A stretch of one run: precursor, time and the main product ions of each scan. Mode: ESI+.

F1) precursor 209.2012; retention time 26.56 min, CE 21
54.9935 (50)
69.0453 (50)
84.0269 (53)
96.8539 (52)
135.0800 (82)
149.0234 (297)
209.2011 (9999)

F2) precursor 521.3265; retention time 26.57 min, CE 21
133.0861 (1434)
145.1107 (1681)
226.0502 (1360)
385.1800 (2242)
498.9211 (1938)
512.8132 (3386)
521.3277 (9999)

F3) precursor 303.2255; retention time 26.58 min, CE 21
102.1277 (9999)
153.8929 (1095)
277.9313 (1144)

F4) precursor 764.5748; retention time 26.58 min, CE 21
102.1277 (9999)
143.8604 (1120)
151.8331 (1160)
291.9850 (1017)
764.5765 (3022)

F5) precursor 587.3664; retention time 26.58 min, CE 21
133.0856 (1378)
147.9435 (1086)
173.1977 (1123)
202.0899 (1625)
219.9137 (1124)
235.9098 (1132)
454.0194 (1278)
578.8561 (2949)
587.3666 (9999)

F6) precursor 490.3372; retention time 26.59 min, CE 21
68.1182 (3398)
88.1122 (9999)
103.4582 (3674)
106.5532 (3401)
112.1016 (3620)
118.9722 (3432)
141.2145 (3386)

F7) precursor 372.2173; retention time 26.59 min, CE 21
60.0808 (2414)
84.1149 (1649)
90.9768 (1749)
124.1266 (1738)
203.0852 (9999)
356.0696 (3759)

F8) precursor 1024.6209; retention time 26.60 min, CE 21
133.0863 (884)
203.0854 (4528)
610.6050 (1092)
673.4013 (778)
1024.6206 (9999)

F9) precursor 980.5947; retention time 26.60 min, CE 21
105.0700 (9999)
133.0863 (6254)
173.9016 (4047)
277.1905 (4382)
398.8682 (4558)
557.1202 (5458)
701.7188 (4094)
729.8904 (4550)
800.8958 (4843)

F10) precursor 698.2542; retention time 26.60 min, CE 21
75.8895 (1463)
158.9640 (2004)
221.0844 (4130)
239.0951 (2499)
288.3622 (1395)
295.1031 (3127)
299.0612 (2113)
631.7057 (1472)
681.2205 (1595)
698.2555 (9999)

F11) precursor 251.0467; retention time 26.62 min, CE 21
52.9996 (237)
64.8823 (250)
76.0375 (264)
98.9844 (499)
149.9775 (348)
153.0697 (261)
251.0467 (9999)

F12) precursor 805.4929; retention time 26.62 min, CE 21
105.0698 (2013)
133.0853 (1551)
157.8506 (1654)
173.1740 (1521)
215.1267 (1647)
331.9484 (1465)
633.0895 (1474)
715.6241 (1515)
780.1478 (1623)
805.4940 (9999)

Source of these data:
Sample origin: Homo sapiens; human cytomegalovirus
Instrument: Thermo Orbitrap Exploris 240
Study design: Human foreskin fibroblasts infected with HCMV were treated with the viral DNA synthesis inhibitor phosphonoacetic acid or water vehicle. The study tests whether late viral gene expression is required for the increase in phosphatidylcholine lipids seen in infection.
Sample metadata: dose: 100 ug/mL; time: 72 hours post infection; treatment: HCMV infection with phosphonoacetic acid; strain: primary human foreskin fibroblasts (HFF); method: positive mode, reversed phase C18; material: cultured primary fibroblast cells
Data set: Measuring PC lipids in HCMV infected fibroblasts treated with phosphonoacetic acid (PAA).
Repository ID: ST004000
